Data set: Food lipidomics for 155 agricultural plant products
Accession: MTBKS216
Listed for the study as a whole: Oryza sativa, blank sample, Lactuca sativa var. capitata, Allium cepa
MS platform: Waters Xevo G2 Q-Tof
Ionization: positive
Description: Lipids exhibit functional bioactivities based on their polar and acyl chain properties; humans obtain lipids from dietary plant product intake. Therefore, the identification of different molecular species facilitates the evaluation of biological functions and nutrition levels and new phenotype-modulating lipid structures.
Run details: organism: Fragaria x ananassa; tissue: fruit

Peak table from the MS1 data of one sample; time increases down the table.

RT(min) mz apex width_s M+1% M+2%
0.76 623.185 3.0e2 3 - -
0.77 268.195 4.4e2 3 - -
0.77 155.975 3.6e2 4 - -
0.77 624.189 4.4e2 2 - -
0.78 198.007 2.9e2 1 - -
0.78 295.098 2.8e2 2 - -
0.78 190.959 5.7e2 5 - -
0.78 625.200 3.9e2 2 - -
0.79 267.187 9.8e2 3 31 -
0.79 111.117 2.8e2 3 - -
0.79 267.184 9.4e2 4 - -
0.79 130.048 3.7e2 1 - -
0.80 171.148 6.2e2 9 - -
0.80 269.196 4.9e2 3 - -
0.80 244.263 3.1e2 2 - -
0.80 185.113 2.4e2 2 - -
0.80 128.108 3.7e2 2 - -
0.81 188.957 6.2e2 2 - -
0.81 170.129 4.3e2 2 - -
0.81 625.192 2.9e2 2 - -
0.81 202.125 2.5e2 1 - -
0.81 207.174 2.2e2 1 - -
0.82 129.105 2.9e2 3 - -
0.82 268.194 2.4e2 2 - -
0.82 534.336 2.3e2 1 - -
0.83 170.122 5.3e2 3 - -
0.83 196.998 5.0e2 2 - -
0.85 288.290 7.7e2 4 - -
0.85 182.992 2.4e2 1 - -
0.86 197.006 5.5e2 2 - -
0.87 149.025 3.4e2 6 - -
0.87 171.130 2.8e2 2 - -
0.87 114.092 2.9e2 2 - -
0.88 149.019 3.1e2 2 - -
0.88 149.935 4.8e2 2 - -
0.89 213.182 2.4e2 3 - -
0.90 279.149 5.6e2 2 - -
0.90 237.179 2.3e2 2 - -
0.90 171.146 5.9e2 4 - -
0.90 181.122 2.6e2 4 - -
